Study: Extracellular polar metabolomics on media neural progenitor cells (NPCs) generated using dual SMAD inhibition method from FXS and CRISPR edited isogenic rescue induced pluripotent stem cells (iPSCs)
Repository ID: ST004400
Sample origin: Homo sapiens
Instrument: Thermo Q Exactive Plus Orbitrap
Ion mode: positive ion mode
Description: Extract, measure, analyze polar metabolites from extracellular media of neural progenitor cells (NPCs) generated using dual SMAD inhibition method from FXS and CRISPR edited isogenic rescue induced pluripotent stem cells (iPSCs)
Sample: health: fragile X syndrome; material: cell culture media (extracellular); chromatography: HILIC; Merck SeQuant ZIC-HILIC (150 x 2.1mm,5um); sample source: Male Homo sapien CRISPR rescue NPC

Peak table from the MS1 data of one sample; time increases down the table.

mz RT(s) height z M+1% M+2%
271.021 520 1.4e5 - - -
174.102 520 1.2e5 - - -
143.118 520 1.1e5 - - -
181.133 520 8.8e4 - - -
71.061 520 8.6e4 - - -
130.106 520 7.7e4 - - -
212.004 520 7.7e4 - - -
277.038 520 7.7e4 - - -
149.107 520 7.5e4 - - -
200.139 520 7.3e4 - - -
176.139 520 7.0e4 - - -
172.108 520 5.7e4 - - -
179.118 521 4.2e5 - - -
151.086 521 4.0e5 - - -
178.133 521 3.7e5 - - -
192.113 521 3.3e5 - - -
141.121 521 2.5e5 - - -
180.062 521 2.2e5 - - -
180.138 521 1.7e5 - - -
165.113 521 1.4e5 - - -
159.092 521 1.4e5 - - -
190.097 521 1.3e5 - - -
196.116 521 1.3e5 - - -
208.108 521 1.3e5 - - -
156.149 521 1.2e5 - - -
232.040 521 1.1e5 - - -
185.128 521 9.4e4 - - -
174.160 521 7.4e4 - - -
239.248 521 6.2e4 - - -
251.096 521 6.0e4 - - -
170.081 523 2.1e5 - - -
118.082 523 1.5e5 - - -
161.071 523 8.3e4 - - -
136.097 523 8.2e4 - - -
178.105 523 7.3e4 - - -
363.137 523 6.8e4 - - -
380.200 523 6.0e4 - - -
196.039 524 9.6e4 - - -
203.048 526 1.4e5 - - -
159.076 526 1.3e5 - - -
240.109 526 8.0e4 - - -
226.082 526 7.7e4 - - -
262.050 526 6.0e4 - - -
87.100 526 5.5e4 - - -
105.106 527 8.3e4 - - -
176.103 527 6.9e4 - - -
163.098 527 6.2e4 - - -
164.128 528 8.5e4 - - -
188.092 528 6.1e4 - - -
114.066 530 4.5e5 - - -
152.070 530 2.5e5 - - -
253.147 530 5.2e4 - - -
417.376 531 4.3e4 - - -
148.133 533 1.2e5 - - -
119.086 533 9.6e4 - - -
206.055 533 5.6e4 - - -
196.108 533 5.1e4 - - -
302.168 534 6.8e4 - - -
154.053 536 7.8e4 - - -
127.039 536 5.5e4 - - -
180.044 537 5.2e4 - - -
311.944 537 3.8e4 - - -
278.994 539 5.5e4 - - -
146.027 540 3.4e5 - - -
204.123 540 8.1e4 - - -
163.098 540 5.9e4 - - -
122.077 540 4.9e4 - - -
252.134 540 4.9e4 - - -
235.996 541 1.4e5 - - -
298.101 543 1.7e5 - - -
190.134 543 5.6e4 - - -
98.072 544 1.8e5 - - -
122.096 544 6.2e4 - - -
298.052 546 7.8e4 - - -
312.212 546 6.1e4 - - -
388.180 546 5.5e4 - - -
150.091 546 5.4e4 - - -
164.118 547 4.1e5 - - -
182.129 547 2.3e5 - - -
118.082 547 1.3e5 - - -
230.140 547 1.2e5 - - -
273.253 547 7.6e4 - - -
210.112 547 7.2e4 - - -
208.133 547 7.0e4 - - -
173.201 547 6.7e4 - - -
167.093 547 6.6e4 - - -
213.087 547 6.4e4 - - -
328.207 547 5.5e4 - - -
254.149 547 5.4e4 - - -
380.200 547 5.2e4 - - -
205.097 547 4.9e4 - - -
225.123 547 4.7e4 - - -
180.149 547 4.5e4 - - -
148.144 547 4.4e4 - - -
235.080 547 4.4e4 - - -
212.084 549 4.9e4 - - -
284.125 550 5.1e4 - - -
204.087 551 6.3e4 - - -
180.044 551 6.1e4 - - -
198.160 551 5.4e4 - - -
140.107 551 5.0e4 - - -
154.053 553 5.8e4 - - -
152.057 553 5.3e4 - - -
126.128 553 5.3e4 - - -
131.129 553 4.7e4 - - -
281.190 554 5.2e4 - - -
128.143 554 5.1e4 - - -
229.166 554 4.7e4 - - -
437.015 556 6.9e4 - - -
228.170 556 5.1e4 - - -
157.170 556 4.4e4 - - -
130.134 556 4.3e4 - - -
118.092 557 6.4e4 - - -
302.168 557 5.9e4 - - -
100.087 557 5.2e4 - - -
243.027 559 7.0e4 - - -
127.050 559 5.6e4 - - -
74.099 559 5.5e4 - - -
192.138 559 5.0e4 - - -
313.175 559 4.6e4 - - -
263.013 560 1.3e5 - - -
475.098 562 6.0e4 - - -
124.112 562 4.5e4 - - -
220.133 563 6.6e4 - - -
232.040 563 6.4e4 - - -
117.139 563 5.9e4 - - -
177.138 563 4.2e4 - - -
164.070 563 4.0e4 - - -
331.147 564 8.7e4 - - -
96.064 564 5.4e4 - - -
101.060 564 4.0e4 - - -
75.056 566 5.2e4 - - -
200.092 566 5.1e4 - - -
291.154 566 4.9e4 - - -
144.927 566 4.8e4 - - -
238.118 566 4.2e4 - - -
195.088 566 3.6e4 - - -
309.165 567 1.2e5 - - -
155.129 567 6.4e4 - - -
278.994 567 5.5e4 - - -
180.044 567 5.1e4 - - -
89.073 569 7.5e4 - - -
218.936 569 6.0e4 - - -
129.122 569 5.5e4 - - -
127.039 569 5.4e4 - - -
117.066 569 5.2e4 - - -
106.099 570 1.2e5 - - -
163.098 570 5.4e4 - - -
259.950 570 5.2e4 - - -
207.113 570 5.0e4 - - -
118.091 572 1.5e5 - - -
121.076 572 1.4e5 - - -
149.107 572 6.4e4 - - -
280.983 572 5.7e4 - - -
239.248 572 4.9e4 - - -
180.149 572 4.9e4 - - -
122.086 572 4.3e4 - - -
221.092 572 4.2e4 - - -
97.040 573 5.0e4 - - -
312.212 573 4.6e4 - - -
82.066 573 4.4e4 - - -
124.052 573 4.3e4 - - -
213.171 575 5.5e4 - - -
214.099 575 5.3e4 - - -
150.077 576 1.7e5 - - -
118.082 576 1.5e5 - - -
132.077 576 4.5e4 - - -
313.175 576 4.2e4 - - -
122.077 576 4.0e4 - - -
259.190 577 5.7e4 - - -
260.044 579 8.9e4 - - -
375.937 579 8.1e4 - - -
328.207 579 5.4e4 - - -
188.092 579 5.0e4 - - -
128.143 579 5.0e4 - - -
215.102 579 4.7e4 - - -
223.107 579 4.6e4 - - -
206.067 579 4.5e4 - - -
244.066 580 1.2e5 - - -
301.070 580 7.2e4 - - -
148.144 580 6.6e4 - - -
148.108 580 5.6e4 - - -
217.116 580 4.8e4 - - -
172.112 580 4.6e4 - - -
281.189 580 4.6e4 - - -
190.155 580 4.4e4 - - -
161.071 580 4.3e4 - - -
192.102 580 3.5e4 - - -
209.149 582 2.3e5 - - -
162.102 582 1.5e5 - - -
243.032 582 7.3e4 - - -
248.196 582 6.9e4 - - -
170.096 582 6.8e4 - - -
388.341 582 5.2e4 - - -
214.155 582 4.2e4 - - -
128.107 582 4.2e4 - - -
88.073 585 1.1e5 - - -
261.087 585 5.2e4 - - -
222.116 585 5.0e4 - - -
126.128 585 4.7e4 - - -
